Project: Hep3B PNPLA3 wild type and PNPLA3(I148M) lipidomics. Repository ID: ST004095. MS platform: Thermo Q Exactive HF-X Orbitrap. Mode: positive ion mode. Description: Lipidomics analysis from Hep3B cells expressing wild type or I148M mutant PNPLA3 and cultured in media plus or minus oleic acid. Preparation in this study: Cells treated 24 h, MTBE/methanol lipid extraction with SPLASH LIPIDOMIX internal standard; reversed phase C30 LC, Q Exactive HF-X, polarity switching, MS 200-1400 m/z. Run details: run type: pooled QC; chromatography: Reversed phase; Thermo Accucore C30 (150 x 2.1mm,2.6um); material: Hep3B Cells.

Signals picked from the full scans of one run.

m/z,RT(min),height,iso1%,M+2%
723.5108,15.11,9.3e5,59,-
595.5295,15.13,3.6e6,42,10
802.6771,15.13,1.3e6,-,-
679.4814,15.13,1.3e6,-,-
367.3206,15.13,9.9e5,-,-
1090.7611,15.13,9.6e5,-,-
424.3633,15.13,6.0e5,-,-
1254.0231,15.14,1.1e6,97,-
214.4734,15.14,1.0e6,-,-
680.4810,15.16,1.7e6,56,-
247.2420,15.16,5.9e5,-,-
663.4536,15.17,4.0e6,52,-
265.2526,15.17,2.4e6,18,-
705.4976,15.17,2.0e6,43,-
658.5101,15.17,1.8e6,-,-
600.4680,15.17,1.2e6,-,-
643.3174,15.17,1.1e6,-,-
633.8774,15.17,1.1e6,-,-
770.6503,15.17,8.1e5,43,-
341.1245,15.17,6.7e5,-,-
689.5216,15.17,6.7e5,-,-
756.5897,15.17,6.5e5,58,-
556.4417,15.19,1.3e6,-,-
526.4313,15.20,2.0e6,31,-
1280.0391,15.20,1.7e6,77,55
711.5148,15.20,1.2e6,44,-
369.3515,15.20,1.0e6,37,-
704.5575,15.20,1.0e6,-,-
700.6071,15.20,9.7e5,-,-
891.6667,15.20,6.5e5,-,-
645.5447,15.22,8.3e6,47,12
798.6003,15.22,7.3e6,50,18
972.7345,15.22,3.4e6,68,26
274.2739,15.22,2.8e6,20,-
361.2735,15.22,2.8e6,22,-
1283.1126,15.22,1.8e6,107,46
627.5328,15.22,1.3e6,46,-
287.2366,15.22,1.2e6,-,-
694.5981,15.22,7.9e5,56,-
850.6321,15.22,7.1e5,75,-
1288.0653,15.23,5.0e6,83,40
828.6475,15.23,2.9e6,-,-
836.6157,15.23,2.3e6,52,-
668.6171,15.23,1.3e6,-,-
311.2579,15.23,8.3e5,-,-
269.2261,15.23,6.0e5,-,-
683.5011,15.25,7.1e6,48,16
824.6154,15.25,6.4e6,59,16
730.5743,15.25,2.9e6,57,-
552.5716,15.25,2.6e6,41,-
846.6380,15.25,2.1e6,56,-
806.6059,15.25,1.1e6,57,-
1312.0652,15.25,8.6e5,72,49
876.8015,15.25,6.6e5,-,-
826.6797,15.26,3.2e6,52,12
808.6669,15.26,1.1e6,57,-
1262.0506,15.26,7.2e5,71,-
890.6636,15.28,9.7e5,-,-
688.5876,15.29,2.2e6,60,15
829.6489,15.29,1.4e6,31,-
693.5435,15.31,1.9e6,52,17
709.5180,15.31,9.5e5,36,-
822.6001,15.32,1.1e6,52,-
1070.3286,15.32,9.1e5,98,89
892.6787,15.32,6.5e5,-,-
825.6868,15.37,1.9e6,-,-
1005.8571,15.37,1.2e6,-,-
730.6622,15.37,1.0e6,-,-
749.6072,15.37,9.5e5,53,-
744.6482,15.37,9.0e5,-,-
739.5721,15.37,5.9e5,-,-
271.1516,15.39,1.1e6,-,-
802.6322,15.42,8.2e6,52,16
669.5430,15.42,3.0e6,51,12
1134.7880,15.42,2.9e6,63,37
775.6602,15.42,1.6e6,-,-
867.6666,15.42,1.2e6,-,-
685.5174,15.42,1.1e6,44,-
1006.8607,15.42,7.9e5,-,-
664.5877,15.43,2.6e6,-,-
946.7192,15.43,1.7e6,58,18
620.5978,15.45,5.8e6,48,9
642.5796,15.45,5.6e6,47,12
602.5873,15.45,5.5e6,48,12
664.6358,15.45,1.7e6,-,-
1325.8668,15.45,8.9e5,67,32
1265.8464,15.47,1.5e6,70,36
707.4915,15.47,7.2e5,-,-
658.5541,15.47,7.0e5,39,-
866.6631,15.48,2.0e6,-,-
634.6132,15.48,1.1e6,51,-
578.5873,15.50,4.8e6,43,9
1396.3962,15.50,2.0e6,104,95
1395.3942,15.50,1.4e6,-,-
600.5702,15.50,9.6e5,44,-
892.6546,15.50,6.0e5,-,-
622.6272,15.51,6.2e5,-,-
576.5715,15.53,5.4e6,39,-
594.5821,15.53,4.8e6,47,10
772.6203,15.53,2.3e6,-,-
798.6373,15.53,7.3e5,-,-
217.1046,15.53,6.3e5,-,-
616.5641,15.54,4.3e6,45,9
638.5723,15.54,2.4e6,-,-
933.2701,15.54,1.9e6,87,80
659.5018,15.54,1.0e6,46,-
638.6192,15.54,1.0e6,39,-
760.6927,15.54,7.6e5,49,-
724.6053,15.56,2.2e6,-,-
647.4589,15.56,1.3e6,50,-
631.5275,15.56,7.7e5,-,-
747.6640,15.56,6.3e5,-,-
1028.9173,15.59,8.7e5,-,-
874.6309,15.60,2.4e6,56,20
742.6832,15.60,6.3e5,-,-
669.6292,15.62,6.1e6,49,15
686.6564,15.62,4.2e6,54,13
972.7342,15.62,1.5e6,59,28
729.6894,15.62,6.8e5,-,-
704.6641,15.62,6.7e5,35,-
386.3418,15.62,6.2e5,-,-
1314.2020,15.63,3.6e6,83,-
684.5691,15.63,3.4e6,43,15
713.6651,15.63,1.5e6,-,-
610.5915,15.63,1.4e6,51,-
652.6233,15.63,9.5e5,-,-
1292.2200,15.63,8.2e5,66,-
822.6362,15.65,2.4e6,54,-
771.6382,15.65,1.1e6,-,-
832.6625,15.66,7.7e6,55,17
848.6529,15.66,6.0e6,57,-
649.6607,15.66,1.9e6,47,-
1262.1711,15.66,7.5e5,70,-
792.6711,15.68,5.3e6,54,16
576.5713,15.68,5.2e6,36,10
594.5819,15.68,4.3e6,45,11
631.6198,15.68,1.3e6,32,-
1481.2742,15.68,1.1e6,66,-
714.6635,15.68,6.7e5,-,-
750.6284,15.68,6.2e5,-,-
617.5667,15.69,1.6e6,18,-
821.6503,15.69,1.3e6,-,-
688.5207,15.69,8.9e5,-,-
971.6411,15.69,7.2e5,-,-
1645.3398,15.69,6.0e5,116,-
1648.3447,15.71,7.7e5,113,79
917.6827,15.71,7.1e5,-,-
870.6315,15.71,6.4e5,-,-
903.6535,15.72,1.4e6,-,-
857.7202,15.72,9.3e5,70,-
833.1590,15.72,8.2e5,-,-
798.5988,15.72,6.1e5,-,-
1242.0068,15.72,6.0e5,130,-
1626.3634,15.74,1.4e6,116,74
628.4994,15.74,1.1e6,-,-
688.5864,15.74,7.1e5,-,-
512.4158,15.75,1.2e6,-,-
214.4718,15.75,8.3e5,-,-
203.4173,15.75,7.9e5,-,-
825.1741,15.75,6.9e5,-,-
748.6214,15.77,4.4e6,50,-
852.6409,15.77,2.2e6,39,-
939.8463,15.77,1.4e6,61,-
819.6932,15.77,1.1e6,61,-
836.1695,15.77,1.1e6,-,-
897.6362,15.77,9.4e5,-,-
904.6584,15.77,8.2e5,37,-
571.4610,15.77,8.0e5,-,-
1613.2923,15.77,7.9e5,146,-
814.5697,15.77,6.9e5,-,-
1232.0181,15.77,6.0e5,-,-
806.9425,15.78,1.6e6,-,-
820.5094,15.78,1.5e6,-,-
916.6776,15.78,1.4e6,-,-
633.5802,15.78,1.4e6,43,-
822.5976,15.78,1.2e6,67,-
659.5967,15.78,1.2e6,55,-
795.6740,15.78,1.0e6,64,-
807.9344,15.78,7.9e5,-,-
1587.2810,15.78,7.5e5,117,51
821.5287,15.78,7.4e5,-,-
796.5840,15.80,1.1e6,62,-
1139.8125,15.81,1.1e6,54,-
426.3193,15.81,8.4e5,-,-
1144.7703,15.81,7.3e5,67,-
1455.2551,15.81,6.8e5,132,-
1122.7877,15.83,4.9e6,56,27
848.6154,15.83,3.9e6,51,-
668.5923,15.83,2.0e6,53,-
652.5878,15.83,1.7e6,48,-
658.5520,15.83,1.6e6,45,-
657.5434,15.83,1.2e6,-,-
1355.8776,15.83,8.0e5,106,-
1262.1708,15.83,7.1e5,96,-
584.5763,15.83,6.1e5,-,-
664.5876,15.84,3.4e6,-,-
664.6353,15.84,2.8e6,-,-
669.5434,15.84,2.5e6,43,-
748.5843,15.84,1.4e6,43,-
685.5165,15.84,9.7e5,45,-
